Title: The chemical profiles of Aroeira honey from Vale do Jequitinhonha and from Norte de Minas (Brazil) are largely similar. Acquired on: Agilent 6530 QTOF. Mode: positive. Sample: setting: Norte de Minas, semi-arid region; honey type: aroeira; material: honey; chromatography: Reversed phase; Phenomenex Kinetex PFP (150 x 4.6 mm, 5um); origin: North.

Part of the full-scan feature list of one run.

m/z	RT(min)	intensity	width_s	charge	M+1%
252.827	1.17	2.6e3	4	-	-
105.935	1.17	2.3e3	3	-	-
184.886	1.17	1.1e3	4	-	-
265.859	1.17	1.1e3	2	-	-
122.905	1.17	1.0e3	3	-	-
165.902	1.18	1.9e3	4	-	-
297.237	1.18	1.2e3	3	-	-
187.876	1.18	1.1e3	3	-	-
203.053	1.22	3.9e3	54	-	-
127.039	1.22	2.6e3	21	-	-
115.040	1.22	1.2e3	8	-	-
273.224	1.22	1.1e3	5	-	-
105.034	1.22	1.0e3	13	-	-
109.029	1.23	4.5e3	22	-	-
419.316	1.23	2.2e3	18	-	-
273.185	1.23	1.5e3	5	-	-
166.956	1.23	1.2e3	4	-	-
115.038	1.23	1.1e3	9	-	-
267.266	1.23	1.0e3	10	-	-
558.437	1.24	1.1e3	4	-	-
302.142	1.27	1.7e3	8	-	-
232.134	1.27	1.6e3	11	-	-
152.979	1.27	1.2e3	6	-	-
280.164	1.27	1.0e3	9	-	-
167.033	1.28	2.4e3	15	-	-
250.086	1.29	1.8e3	34	-	-
165.901	1.29	1.1e3	4	-	-
122.097	1.33	3.4e3	3	-	-
109.943	1.33	1.6e3	3	-	-
121.029	1.33	3.6e3	10	-	-
111.044	1.33	1.8e3	21	-	-
371.316	1.33	1.7e3	36	-	-
244.940	1.33	1.4e3	9	-	-
144.101	1.33	1.2e3	10	-	-
104.009	1.33	1.2e3	12	-	-
126.957	1.33	1.0e3	3	-	-
135.080	1.33	1.0e3	10	-	-
302.145	1.35	3.9e3	7	1	13
279.159	1.35	2.8e3	13	-	-
107.070	1.35	1.3e3	8	-	-
393.298	1.37	1.5e3	11	1	27
223.098	1.37	1.1e3	5	-	-
273.183	1.38	1.4e3	13	-	-
133.064	1.38	1.2e3	11	-	-
924.015	1.38	1.2e3	12	-	-
121.099	1.39	1.0e3	10	-	-
126.965	1.40	1.2e3	5	-	-
124.964	1.42	1.0e3	10	-	-
297.241	1.43	1.1e3	11	-	-
161.060	1.44	3.1e3	38	-	-
179.070	1.44	1.4e3	29	-	-
263.238	1.44	1.1e3	7	-	-
167.034	1.44	1.8e3	39	-	-
137.965	1.44	1.3e3	14	-	-
414.270	1.48	1.9e3	28	-	-
156.925	1.51	1.0e3	6	-	-
110.071	1.52	2.1e3	37	-	-
110.976	1.52	1.2e3	21	-	-
152.980	1.54	1.4e3	20	-	-
353.302	1.54	1.4e3	13	-	-
117.936	1.54	1.1e3	3	-	-
124.039	1.54	1.0e3	7	-	-
122.096	1.55	2.0e3	6	-	-
109.944	1.55	1.9e3	5	-	-
105.034	1.55	1.4e3	4	-	-
175.918	1.55	1.1e3	3	-	-
234.148	1.56	1.1e3	8	-	-
273.187	1.58	1.2e3	15	-	-
122.054	1.58	1.2e3	17	-	-
109.101	1.59	1.6e3	11	-	-
118.086	1.61	2.7e3	54	-	-
297.238	1.61	1.0e3	5	-	-
102.128	1.62	1.0e3	9	-	-
198.931	1.63	1.6e3	19	-	-
127.072	1.65	1.5e3	5	-	-
115.929	1.65	1.1e3	7	-	-
441.802	1.65	1.4e3	28	-	-
329.173	1.65	1.2e3	12	-	-
134.942	1.68	1.3e3	15	-	-
216.124	1.71	1.2e3	14	-	-
179.069	1.73	1.0e3	5	-	-
240.942	1.74	2.6e3	64	-	-
149.060	1.74	1.4e3	7	-	-
126.967	1.76	1.1e3	9	-	-
297.238	1.77	1.1e3	18	-	-
127.074	1.78	1.3e3	19	-	-
142.906	1.80	1.2e3	24	-	-
236.149	1.82	1.1e3	6	-	-
250.085	1.82	1.1e3	5	-	-
193.931	1.82	1.1e3	3	-	-
137.966	1.83	1.1e3	5	-	-
138.964	1.85	3.2e3	48	-	-
137.964	1.87	1.2e3	16	-	-
244.942	1.88	1.6e3	47	-	-
116.931	1.88	1.5e3	14	-	-
110.975	1.88	1.2e3	23	-	-
381.145	1.90	3.7e3	53	-	-
175.920	1.91	1.2e3	25	-	-
198.930	1.94	1.4e3	8	-	-
129.055	1.95	1.0e3	26	-	-
